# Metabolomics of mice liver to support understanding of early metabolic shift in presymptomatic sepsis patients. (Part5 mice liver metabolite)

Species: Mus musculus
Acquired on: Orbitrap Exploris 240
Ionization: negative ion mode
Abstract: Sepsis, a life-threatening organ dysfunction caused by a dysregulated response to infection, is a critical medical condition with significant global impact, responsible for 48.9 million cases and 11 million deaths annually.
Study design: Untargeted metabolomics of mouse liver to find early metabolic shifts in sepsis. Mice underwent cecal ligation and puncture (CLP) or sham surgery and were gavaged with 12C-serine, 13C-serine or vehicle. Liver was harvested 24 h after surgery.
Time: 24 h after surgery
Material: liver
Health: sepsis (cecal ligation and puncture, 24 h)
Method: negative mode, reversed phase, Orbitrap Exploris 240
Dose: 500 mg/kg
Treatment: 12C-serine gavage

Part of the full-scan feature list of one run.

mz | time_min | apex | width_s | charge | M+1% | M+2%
163.897 | 2.22 | 3.6e4 | 7 | - | - | -
115.921 | 2.22 | 3.5e4 | 7 | - | - | -
216.871 | 2.24 | 4.0e4 | 16 | - | - | -
129.867 | 2.25 | 1.5e5 | 10 | - | - | -
123.902 | 2.32 | 1.5e5 | 13 | - | - | -
148.044 | 2.33 | 1.3e5 | 4 | - | - | -
282.938 | 2.33 | 6.9e4 | 4 | - | - | -
360.953 | 2.33 | 5.7e4 | 4 | - | - | -
272.909 | 2.33 | 5.1e4 | 3 | - | - | -
614.838 | 2.33 | 4.5e4 | 4 | 1 | 28 | -
451.905 | 2.33 | 4.5e4 | 3 | - | - | -
248.976 | 2.33 | 4.0e4 | 3 | - | - | -
410.902 | 2.33 | 3.3e4 | 4 | - | - | -
157.872 | 2.34 | 1.8e5 | 7 | - | - | -
134.988 | 2.34 | 8.3e4 | 143 | - | - | -
293.974 | 2.34 | 8.1e4 | 4 | - | - | -
164.836 | 2.34 | 5.2e4 | 10 | - | - | -
187.861 | 2.34 | 4.7e4 | 5 | - | - | -
159.869 | 2.35 | 5.3e4 | 5 | - | - | -
334.838 | 2.35 | 3.4e4 | 8 | - | - | -
305.932 | 2.40 | 9.6e4 | 5 | - | - | -
295.903 | 2.40 | 9.5e4 | 5 | - | - | -
285.874 | 2.40 | 8.5e4 | 5 | - | - | -
115.004 | 2.40 | 7.9e4 | 5 | - | - | -
287.871 | 2.40 | 5.7e4 | 5 | - | - | -
277.937 | 2.40 | 4.6e4 | 5 | - | - | -
71.014 | 2.40 | 4.5e4 | 5 | - | - | -
267.908 | 2.40 | 3.8e4 | 4 | - | - | -
277.842 | 2.40 | 3.3e4 | 5 | - | - | -
275.845 | 2.40 | 3.3e4 | 4 | - | - | -
315.864 | 2.44 | 3.8e4 | 107 | - | - | -
159.860 | 2.45 | 3.5e4 | 27 | - | - | -
306.077 | 2.48 | 1.8e5 | 4 | 1 | 10 | -
221.842 | 2.48 | 1.5e5 | 96 | - | - | -
267.848 | 2.48 | 3.5e4 | 67 | - | - | -
129.867 | 2.49 | 1.9e5 | 103 | - | - | -
197.808 | 2.49 | 1.4e5 | 39 | - | - | -
102.933 | 2.49 | 7.1e4 | 4 | - | - | -
265.851 | 2.49 | 4.5e4 | 114 | - | - | -
187.874 | 2.50 | 2.2e5 | 112 | - | - | -
143.884 | 2.50 | 1.0e5 | 41 | - | - | -
195.811 | 2.50 | 9.7e4 | 41 | - | - | -
165.844 | 2.50 | 8.6e4 | 28 | - | - | -
199.805 | 2.50 | 5.9e4 | 30 | - | - | -
177.845 | 2.50 | 3.6e4 | 41 | - | - | -
255.861 | 2.50 | 3.6e4 | 28 | - | - | -
173.876 | 2.50 | 3.5e4 | 27 | - | - | -
228.846 | 2.51 | 8.2e4 | 42 | - | - | -
219.863 | 2.53 | 2.2e5 | 28 | - | - | -
238.875 | 2.53 | 1.6e5 | 110 | - | - | -
123.878 | 2.53 | 1.1e5 | 41 | - | - | -
179.842 | 2.53 | 3.9e4 | 29 | - | - | -
189.871 | 2.54 | 1.6e5 | 110 | - | - | -
145.881 | 2.54 | 7.1e4 | 112 | - | - | -
195.907 | 2.58 | 4.0e4 | 27 | - | - | -
102.934 | 2.60 | 7.1e4 | 8 | - | - | -
234.934 | 2.61 | 1.0e5 | 4 | - | - | -
210.958 | 2.61 | 6.9e4 | 4 | - | - | -
210.907 | 2.61 | 6.8e4 | 4 | - | - | -
256.963 | 2.61 | 5.8e4 | 4 | - | - | -
330.916 | 2.61 | 5.5e4 | 4 | - | - | -
340.945 | 2.61 | 5.1e4 | 4 | - | - | -
270.911 | 2.61 | 3.2e4 | 5 | - | - | -
309.989 | 2.63 | 1.8e5 | 3 | - | - | -
345.966 | 2.63 | 1.7e5 | 3 | - | - | -
217.931 | 2.63 | 1.4e5 | 4 | - | - | -
292.871 | 2.63 | 1.3e5 | 4 | - | - | -
262.015 | 2.63 | 1.2e5 | 4 | - | - | -
227.960 | 2.63 | 1.2e5 | 5 | - | - | -
256.894 | 2.63 | 1.1e5 | 4 | - | - | -
208.910 | 2.63 | 1.0e5 | 4 | - | - | -
244.963 | 2.63 | 9.8e4 | 4 | - | - | -
220.936 | 2.63 | 7.8e4 | 4 | - | - | -
244.004 | 2.63 | 7.8e4 | 4 | - | - | -
373.890 | 2.63 | 7.2e4 | 5 | - | - | -
290.010 | 2.63 | 7.0e4 | 4 | - | - | -
347.963 | 2.63 | 6.6e4 | 3 | - | - | -
275.907 | 2.63 | 6.6e4 | 6 | - | - | -
322.940 | 2.63 | 6.2e4 | 4 | - | - | -
250.905 | 2.63 | 6.0e4 | 4 | - | - | -
253.908 | 2.63 | 5.8e4 | 4 | - | - | -
312.911 | 2.63 | 5.8e4 | 4 | - | - | -
381.943 | 2.63 | 5.8e4 | 3 | - | - | -
385.891 | 2.63 | 5.3e4 | 4 | - | - | -
260.934 | 2.63 | 4.9e4 | 5 | - | - | -
225.933 | 2.63 | 4.5e4 | 4 | - | - | -
383.940 | 2.63 | 4.2e4 | 3 | - | - | -
348.888 | 2.63 | 4.1e4 | 4 | - | - | -
344.887 | 2.63 | 4.1e4 | 4 | - | - | -
219.928 | 2.63 | 4.0e4 | 4 | - | - | -
311.883 | 2.63 | 4.0e4 | 4 | - | - | -
548.824 | 2.63 | 3.9e4 | 4 | - | - | -
363.861 | 2.63 | 3.7e4 | 4 | - | - | -
285.935 | 2.63 | 3.4e4 | 4 | - | - | -
339.839 | 2.63 | 3.4e4 | 10 | - | - | -
136.863 | 2.64 | 1.3e5 | 7 | - | - | -
187.861 | 2.64 | 4.1e4 | 10 | - | - | -
189.858 | 2.65 | 3.3e4 | 11 | - | - | -
123.902 | 2.71 | 1.8e5 | 35 | - | - | -
258.182 | 2.71 | 8.0e4 | 5 | - | - | -
150.876 | 2.71 | 3.9e4 | 12 | - | - | -
209.834 | 2.72 | 2.2e5 | 13 | - | - | -
148.879 | 2.72 | 1.1e5 | 113 | - | - | -
283.856 | 2.72 | 7.4e4 | 12 | - | - | -
230.843 | 2.72 | 6.2e4 | 41 | - | - | -
119.908 | 2.72 | 5.6e4 | 5 | - | - | -
157.863 | 2.72 | 5.3e4 | 11 | - | - | -
285.853 | 2.72 | 5.1e4 | 40 | - | - | -
101.934 | 2.72 | 3.3e4 | 6 | - | - | -
257.857 | 2.72 | 3.3e4 | 69 | - | - | -
203.844 | 2.73 | 3.7e4 | 10 | - | - | -
117.936 | 2.75 | 3.3e4 | 50 | - | - | -
145.941 | 2.80 | 5.1e4 | 31 | - | - | -
136.863 | 2.85 | 1.2e5 | 7 | - | - | -
291.920 | 2.85 | 6.7e4 | 5 | - | - | -
326.830 | 2.85 | 5.0e4 | 9 | - | - | -
285.931 | 2.85 | 4.3e4 | 5 | - | - | -
295.960 | 2.85 | 3.7e4 | 4 | - | - | -
310.932 | 2.86 | 7.0e4 | 5 | - | - | -
365.942 | 2.86 | 3.7e4 | 4 | - | - | -
325.900 | 2.86 | 3.7e4 | 4 | - | - | -
323.903 | 2.86 | 3.4e4 | 4 | - | - | -
216.871 | 2.90 | 3.7e4 | 5 | - | - | -
210.879 | 2.91 | 6.7e4 | 83 | - | - | -
119.908 | 2.91 | 6.5e4 | 5 | - | - | -
240.872 | 2.91 | 5.7e4 | 82 | - | - | -
191.867 | 2.91 | 3.5e4 | 75 | - | - | -
163.897 | 2.91 | 3.3e4 | 5 | - | - | -
463.794 | 2.92 | 5.1e4 | 83 | - | - | -
102.934 | 2.96 | 7.3e4 | 19 | - | - | -
216.870 | 2.97 | 3.5e4 | 14 | - | - | -
115.921 | 3.00 | 3.2e4 | 4 | - | - | -
102.934 | 3.02 | 7.1e4 | 7 | - | - | -
162.934 | 3.02 | 3.3e4 | 11 | - | - | -
271.895 | 3.02 | 3.3e4 | 4 | - | - | -
245.114 | 3.03 | 9.2e4 | 5 | - | - | -
123.902 | 3.06 | 1.7e5 | 10 | - | - | -
295.882 | 3.07 | 4.3e4 | 82 | - | - | -
187.109 | 3.08 | 1.1e5 | 4 | 1 | 10 | -
125.899 | 3.11 | 6.8e4 | 86 | - | - | -
155.910 | 3.11 | 6.0e4 | 126 | - | - | -
117.929 | 3.11 | 3.7e4 | 139 | - | - | -
227.901 | 3.11 | 3.6e4 | 84 | - | - | -
217.871 | 3.11 | 3.3e4 | 13 | - | - | -
145.941 | 3.12 | 4.6e4 | 3 | - | - | -
317.937 | 3.16 | 9.4e4 | 4 | - | - | -
319.934 | 3.16 | 5.8e4 | 4 | - | - | -
327.966 | 3.17 | 4.0e4 | 4 | - | - | -
102.934 | 3.18 | 7.2e4 | 9 | - | - | -
123.902 | 3.20 | 1.8e5 | 26 | - | - | -
455.787 | 3.23 | 4.0e4 | 78 | - | - | -
199.899 | 3.27 | 2.1e5 | 126 | - | - | -
293.885 | 3.27 | 1.3e5 | 70 | - | - | -
226.900 | 3.27 | 8.3e4 | 82 | - | - | -
309.856 | 3.27 | 5.0e4 | 96 | - | - | -
213.873 | 3.28 | 1.3e5 | 110 | - | - | -
123.878 | 3.28 | 1.1e5 | 52 | - | - | -
171.879 | 3.28 | 5.2e4 | 104 | - | - | -
216.871 | 3.28 | 3.9e4 | 28 | - | - | -
265.890 | 3.30 | 1.0e5 | 70 | - | - | -
130.936 | 3.30 | 4.7e4 | 5 | - | - | -
217.871 | 3.30 | 3.3e4 | 22 | - | - | -
173.926 | 3.31 | 2.0e5 | 5 | - | - | -
85.947 | 3.31 | 1.5e5 | 5 | - | - | -
119.908 | 3.31 | 1.3e5 | 5 | - | - | -
115.921 | 3.31 | 8.0e4 | 3 | - | - | -
101.934 | 3.31 | 7.7e4 | 4 | - | - | -
134.895 | 3.31 | 6.3e4 | 4 | - | - | -
99.926 | 3.31 | 6.3e4 | 4 | - | - | -
163.897 | 3.31 | 5.5e4 | 5 | - | - | -
121.904 | 3.31 | 4.1e4 | 5 | - | - | -
147.947 | 3.31 | 3.8e4 | 5 | - | - | -
93.046 | 3.32 | 4.2e4 | 5 | - | - | -
93.909 | 3.32 | 3.2e4 | 85 | - | - | -
137.036 | 3.33 | 1.8e5 | 5 | 1 | 6 | -
102.934 | 3.46 | 7.4e4 | 7 | - | - | -
141.912 | 3.51 | 6.9e4 | 142 | - | - | -
173.093 | 3.53 | 5.2e4 | 4 | - | - | -
145.941 | 3.57 | 5.2e4 | 25 | - | - | -
188.056 | 3.61 | 6.5e4 | 5 | - | - | -
611.718 | 3.63 | 4.1e4 | 38 | - | - | -
461.795 | 3.63 | 3.4e4 | 53 | - | - | -
656.715 | 3.64 | 1.2e5 | 80 | - | - | -
125.899 | 3.67 | 6.1e4 | 53 | - | - | -
500.785 | 3.67 | 4.5e4 | 81 | 1 | 20 | -
216.871 | 3.67 | 4.1e4 | 13 | - | - | -
102.934 | 3.68 | 7.4e4 | 13 | - | - | -
554.124 | 3.70 | 4.9e4 | 6 | 1 | 22 | -
123.902 | 3.71 | 1.9e5 | 16 | - | - | -
267.887 | 3.72 | 4.2e4 | 69 | - | - | -
244.130 | 3.77 | 9.2e4 | 5 | 1 | 11 | -
311.943 | 3.77 | 3.2e4 | 5 | - | - | -
217.871 | 3.77 | 3.2e4 | 12 | - | - | -
216.871 | 3.78 | 3.3e4 | 14 | - | - | -
276.018 | 3.82 | 5.1e4 | 5 | - | - | -
275.010 | 3.83 | 1.3e5 | 4 | - | - | -
596.882 | 3.83 | 3.5e4 | 4 | - | - | -
342.997 | 3.83 | 3.3e4 | 4 | - | - | -
116.928 | 3.92 | 2.2e5 | 3 | - | - | -
145.941 | 3.92 | 4.4e4 | 6 | - | - | -
